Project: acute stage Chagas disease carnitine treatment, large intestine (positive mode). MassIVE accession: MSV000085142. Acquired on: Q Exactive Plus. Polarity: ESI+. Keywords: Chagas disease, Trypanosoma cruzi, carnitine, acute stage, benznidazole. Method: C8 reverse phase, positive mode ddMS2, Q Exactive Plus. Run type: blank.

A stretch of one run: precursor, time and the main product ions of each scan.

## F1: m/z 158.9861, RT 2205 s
[56.965:4],[58.961:13],[59.931:3],[64.978:3],[72.081:3],[76.933:57],[90.977:31],[94.944:13],[97.992:17],[115.047:3],[116.002:12],[117.960:100],[117.998:3],[118.967:4],[134.013:5],[135.970:11],[136.008:4],[158.986:11]

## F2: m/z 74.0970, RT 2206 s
[56.050:41],[57.034:15],[57.045:5],[57.071:1],[70.066:1],[74.097:100]

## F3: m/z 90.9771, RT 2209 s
[65.039:23],[71.052:9],[71.056:6],[73.085:100]

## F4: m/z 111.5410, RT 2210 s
[56.965:3],[57.935:3],[69.045:5],[70.066:3],[78.999:12],[79.018:2],[79.997:13],[88.005:100],[89.002:97],[95.024:13],[97.010:19],[98.008:19],[100.014:3]

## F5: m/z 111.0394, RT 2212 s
[56.965:2],[78.999:15],[88.005:100],[97.010:17]

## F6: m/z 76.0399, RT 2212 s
[58.029:14],[58.066:100],[59.037:67],[76.040:80]

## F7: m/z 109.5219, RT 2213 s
[69.045:7],[72.937:4],[74.998:2],[77.002:2],[77.999:55],[82.066:2],[86.007:3],[87.004:100],[89.009:2],[90.948:3],[96.010:4]

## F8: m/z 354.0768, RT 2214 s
[62.982:17],[64.978:2],[70.964:5],[72.081:2],[104.008:8],[104.992:23],[132.987:87],[146.019:12],[172.034:7],[206.038:4],[216.024:15],[226.068:10],[244.078:36],[336.065:27],[354.076:100]

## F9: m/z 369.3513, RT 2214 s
[57.071:15],[67.055:30],[69.070:17],[81.070:47],[83.086:22],[93.070:25],[95.086:40],[105.070:27],[107.086:18],[109.101:38],[119.086:21],[121.101:19],[123.117:19],[135.116:42],[147.117:45],[161.132:45],[301.210:15],[369.349:100]

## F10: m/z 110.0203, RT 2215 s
[68.994:3],[69.045:10],[72.937:4],[77.999:55],[87.004:100],[90.948:3],[96.009:5],[110.020:5]

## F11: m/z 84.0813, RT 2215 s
[55.055:1],[56.050:25],[57.053:2],[67.055:2],[84.081:100]

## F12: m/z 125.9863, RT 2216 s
[56.050:3],[59.061:4],[68.050:5],[70.066:3],[80.050:2],[82.066:3],[83.061:2],[84.045:5],[84.056:3],[84.081:3],[84.960:100],[85.076:3],[102.971:9],[108.045:3],[109.040:4],[109.076:6],[125.986:5]

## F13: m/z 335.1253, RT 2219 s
[56.965:5],[62.022:4],[62.982:7],[64.978:10],[122.032:4],[134.927:5],[266.900:8],[335.123:100]

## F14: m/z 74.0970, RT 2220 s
[56.050:40],[57.034:17],[57.045:6],[57.071:1],[70.066:1],[74.097:100]

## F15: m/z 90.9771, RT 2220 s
[64.086:5],[65.039:31],[71.069:5],[73.039:5],[73.085:100],[79.873:5],[86.120:5]

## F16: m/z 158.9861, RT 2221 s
[56.965:3],[58.961:14],[59.931:2],[64.978:3],[76.933:55],[90.977:29],[94.944:15],[97.992:19],[115.047:5],[116.002:13],[117.959:100],[117.998:3],[118.967:3],[134.012:4],[135.970:13],[136.008:4],[139.017:2],[158.986:12]

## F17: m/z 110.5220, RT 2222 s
[56.965:2],[69.045:3],[77.999:16],[78.999:15],[83.061:2],[87.004:31],[88.005:100],[97.010:21]

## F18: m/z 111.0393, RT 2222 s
[78.999:15],[88.005:100],[97.010:19]

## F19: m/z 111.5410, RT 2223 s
[56.965:4],[57.935:2],[69.045:5],[69.994:2],[70.066:3],[78.999:14],[79.997:16],[88.005:98],[89.002:100],[95.024:13],[97.010:23],[98.007:20],[100.014:4]

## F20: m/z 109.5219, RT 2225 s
[68.050:2],[68.994:2],[69.045:7],[72.938:3],[74.998:2],[77.999:58],[82.065:2],[86.007:4],[87.004:100],[90.948:3],[92.050:2],[96.009:4],[98.014:3]

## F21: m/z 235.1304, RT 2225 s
[53.978:4],[56.965:7],[57.070:3],[62.982:5],[64.978:21],[78.099:4],[82.056:3],[90.977:4],[153.023:4],[170.925:8],[171.033:7],[188.935:5],[189.043:5],[193.942:6],[211.952:15],[217.102:4],[229.146:4],[235.130:100]

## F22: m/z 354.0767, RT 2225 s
[62.982:15],[64.978:4],[70.944:3],[72.081:6],[104.008:9],[104.992:24],[132.987:85],[144.039:3],[146.018:10],[172.034:5],[198.048:2],[216.024:16],[226.068:10],[244.079:37],[276.098:2],[336.065:22],[354.076:100]

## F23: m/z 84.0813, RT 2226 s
[55.055:2],[56.050:23],[57.053:1],[67.055:2],[82.065:1],[84.081:100]

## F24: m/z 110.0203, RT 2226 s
[68.994:2],[69.045:9],[72.937:4],[77.999:57],[87.004:100],[90.948:4],[96.010:6],[110.020:4]

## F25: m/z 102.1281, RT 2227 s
[56.965:100],[58.066:4],[60.045:3],[60.081:5],[61.008:7],[70.013:42],[74.097:4],[79.018:46],[85.029:3],[88.024:7],[102.128:29]

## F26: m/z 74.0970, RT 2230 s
[56.050:41],[57.034:17],[57.045:6],[57.070:1],[70.066:1],[74.097:100]

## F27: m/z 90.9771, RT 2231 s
[65.039:12],[71.069:9],[73.085:100]

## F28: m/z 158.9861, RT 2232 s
[56.965:4],[58.961:10],[59.931:2],[72.081:3],[76.933:52],[90.977:29],[94.944:15],[97.991:16],[115.047:4],[116.002:12],[117.959:100],[117.997:4],[118.968:4],[134.012:5],[135.970:13],[136.008:5],[139.018:3],[158.986:12]

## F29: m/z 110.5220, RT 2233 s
[69.045:4],[77.999:19],[78.999:14],[83.061:2],[87.004:30],[88.005:100],[97.010:20]

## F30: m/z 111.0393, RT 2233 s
[56.965:2],[78.999:15],[88.005:100],[97.010:21]

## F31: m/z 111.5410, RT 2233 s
[56.965:3],[57.935:3],[60.045:2],[69.045:4],[70.066:3],[78.999:14],[79.997:13],[88.005:100],[89.002:96],[95.024:15],[97.010:18],[98.007:19],[100.014:6]

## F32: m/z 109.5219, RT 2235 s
[69.045:6],[72.937:5],[77.999:54],[82.066:2],[86.007:3],[87.004:100],[90.948:3],[96.010:5],[98.014:3]

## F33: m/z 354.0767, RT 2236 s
[62.982:14],[64.978:2],[69.974:6],[72.081:2],[104.008:9],[104.992:19],[132.987:74],[146.018:9],[172.034:6],[206.040:2],[216.024:13],[226.069:7],[244.078:33],[336.065:20],[354.076:100]

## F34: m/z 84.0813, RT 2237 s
[55.055:2],[56.050:24],[57.053:2],[67.055:2],[84.081:100]

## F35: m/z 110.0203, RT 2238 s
[69.045:8],[72.938:3],[77.999:58],[87.004:100],[90.948:3],[96.010:4],[110.020:5]

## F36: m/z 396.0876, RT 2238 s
[62.982:19],[64.978:3],[71.040:2],[104.008:14],[104.992:35],[132.987:12],[144.040:9],[154.968:4],[172.034:7],[216.024:36],[268.078:2],[286.089:5],[336.065:100],[396.086:48]

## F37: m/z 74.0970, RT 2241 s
[56.050:41],[57.034:17],[57.045:4],[57.071:1],[74.097:100]

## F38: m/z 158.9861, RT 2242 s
[56.965:3],[58.961:12],[64.978:3],[72.081:3],[76.933:55],[90.977:28],[94.944:12],[97.992:17],[106.042:3],[116.002:14],[117.960:100],[117.997:3],[118.967:5],[134.012:2],[135.970:13],[136.008:4],[139.018:3],[158.986:12]

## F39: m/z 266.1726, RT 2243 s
[56.965:5],[64.978:4],[72.899:3],[80.006:3],[122.097:2],[134.032:4],[266.172:100]

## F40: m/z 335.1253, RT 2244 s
[64.978:12],[216.074:5],[216.922:8],[256.031:5],[266.898:11],[275.094:6],[294.971:6],[335.123:100]

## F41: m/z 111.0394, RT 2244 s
[56.965:2],[78.999:16],[88.005:100],[97.010:22]

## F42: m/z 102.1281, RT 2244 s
[56.965:100],[58.066:5],[60.045:2],[60.081:4],[61.008:7],[70.013:38],[72.081:4],[74.060:3],[74.097:7],[79.018:53],[85.029:3],[88.023:10],[102.128:33]

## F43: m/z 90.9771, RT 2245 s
[65.039:25],[73.085:100]

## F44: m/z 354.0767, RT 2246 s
[62.982:16],[64.978:3],[71.026:3],[72.081:2],[88.998:2],[104.009:8],[104.992:25],[132.987:95],[144.039:5],[146.019:9],[172.034:7],[216.023:12],[226.068:9],[244.079:39],[336.066:28],[354.076:100]

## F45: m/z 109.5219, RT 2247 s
[68.050:3],[69.045:8],[72.938:5],[74.998:3],[77.999:52],[82.065:3],[86.006:3],[87.004:100],[89.008:3],[90.948:4],[96.010:6],[98.014:2]

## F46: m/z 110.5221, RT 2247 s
[56.965:2],[69.045:3],[77.999:17],[78.999:14],[83.061:2],[87.004:29],[88.005:100],[97.010:21]

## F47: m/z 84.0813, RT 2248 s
[55.055:2],[56.050:24],[57.054:1],[67.055:2],[69.058:1],[84.081:100]

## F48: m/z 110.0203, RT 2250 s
[69.045:6],[72.938:3],[77.999:56],[87.004:100],[90.948:3],[96.009:4],[110.020:3]

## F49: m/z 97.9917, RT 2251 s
[56.050:6],[56.965:100],[57.045:8],[70.066:14],[81.045:7]

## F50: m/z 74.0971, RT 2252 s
[56.050:41],[57.034:17],[57.045:5],[57.070:1],[70.066:1],[74.097:100]

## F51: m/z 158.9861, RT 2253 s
[56.965:4],[58.961:14],[64.978:2],[72.081:2],[76.933:52],[90.977:29],[94.944:14],[97.992:17],[115.047:4],[116.002:10],[117.960:100],[117.997:3],[118.967:4],[134.012:4],[135.970:13],[136.008:4],[139.018:3],[158.986:12]

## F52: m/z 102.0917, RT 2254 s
[56.965:100],[60.045:4],[60.081:5],[61.008:6],[70.013:44],[72.081:5],[74.060:2],[74.097:4],[79.018:52],[84.081:4],[88.023:11],[102.091:14]

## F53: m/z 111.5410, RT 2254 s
[56.965:3],[57.935:3],[69.045:5],[70.066:4],[78.999:14],[79.997:14],[83.061:3],[84.081:2],[88.005:100],[89.002:87],[94.040:2],[95.024:12],[97.010:26],[98.007:20],[100.014:4]

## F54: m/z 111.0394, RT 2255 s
[56.965:2],[78.999:17],[88.005:100],[97.010:21]

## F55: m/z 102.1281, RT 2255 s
[56.965:100],[58.066:4],[60.081:4],[61.008:7],[70.013:35],[74.097:5],[79.018:46],[88.024:7],[102.128:28]

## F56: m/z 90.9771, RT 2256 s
[65.039:23],[73.085:100],[84.051:6]

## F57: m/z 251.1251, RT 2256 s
[56.965:19],[57.070:6],[59.050:10],[64.978:24],[81.070:8],[105.069:4],[162.941:6],[205.074:5],[251.124:100]

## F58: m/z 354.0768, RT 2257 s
[62.982:16],[64.978:3],[72.081:3],[104.008:10],[104.993:24],[132.987:84],[144.039:4],[146.019:10],[172.035:3],[216.024:16],[226.068:9],[244.079:38],[336.066:26],[354.076:100]

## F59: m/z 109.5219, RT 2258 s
[68.994:3],[69.045:7],[72.938:4],[77.002:2],[77.999:53],[86.007:3],[87.004:100],[90.948:3],[92.050:2],[96.010:4],[98.014:3]

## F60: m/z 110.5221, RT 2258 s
[69.045:3],[72.938:3],[77.999:16],[78.999:15],[87.004:31],[88.005:100],[97.010:20]

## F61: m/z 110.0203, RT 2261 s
[69.045:8],[72.938:5],[77.999:59],[87.004:100],[90.948:4],[96.009:4],[110.020:4]

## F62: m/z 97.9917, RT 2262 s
[56.050:5],[56.965:100],[57.045:8],[70.066:13],[80.050:3],[81.045:4]

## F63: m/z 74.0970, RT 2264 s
[56.050:43],[57.034:17],[57.045:5],[57.071:1],[70.065:1],[74.097:100]

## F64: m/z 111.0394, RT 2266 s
[56.965:2],[78.999:16],[88.005:100],[97.010:21]

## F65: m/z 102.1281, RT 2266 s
[56.965:100],[58.066:5],[60.045:4],[60.081:4],[61.008:8],[70.013:42],[72.081:4],[74.097:6],[79.018:43],[84.081:2],[88.023:6],[102.128:29]

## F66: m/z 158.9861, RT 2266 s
[56.965:3],[58.961:13],[64.978:3],[72.081:3],[76.933:53],[90.977:26],[94.944:15],[97.992:19],[115.047:4],[116.002:12],[117.960:100],[117.998:3],[118.967:3],[134.012:4],[135.970:14],[136.008:4],[139.018:4],[158.986:12]

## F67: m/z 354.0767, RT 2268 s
[62.982:15],[64.978:5],[72.081:2],[104.009:9],[104.992:19],[132.987:89],[144.039:3],[146.019:11],[172.034:5],[206.039:2],[216.024:15],[226.068:10],[244.079:35],[336.066:26],[354.076:100]

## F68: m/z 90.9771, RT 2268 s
[60.067:6],[65.039:10],[71.069:7],[73.085:100]

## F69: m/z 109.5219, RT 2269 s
[65.993:2],[68.994:3],[69.045:8],[72.937:4],[74.998:2],[77.999:49],[82.065:2],[86.007:4],[87.004:100],[89.008:3],[90.948:3],[96.010:4],[98.014:3]

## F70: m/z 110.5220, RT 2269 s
[69.045:3],[77.999:16],[78.999:14],[83.061:2],[87.004:34],[88.005:100],[97.010:24]

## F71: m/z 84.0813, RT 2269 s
[55.055:2],[56.050:26],[57.053:1],[67.055:2],[69.058:1],[70.964:1],[82.066:1],[84.081:100]

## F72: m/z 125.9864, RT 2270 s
[56.050:2],[56.965:2],[59.061:4],[68.050:5],[70.066:2],[71.952:3],[80.050:3],[81.045:2],[83.060:2],[84.045:5],[84.081:3],[84.960:100],[85.076:3],[102.970:7],[108.045:3],[109.040:3],[109.076:5],[125.986:6]

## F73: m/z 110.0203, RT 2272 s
[69.045:7],[72.937:3],[77.999:51],[87.004:100],[90.948:3],[96.009:5],[110.020:3]

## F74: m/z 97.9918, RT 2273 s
[56.050:4],[56.965:100],[57.045:7],[70.066:12],[80.050:4],[81.045:4]
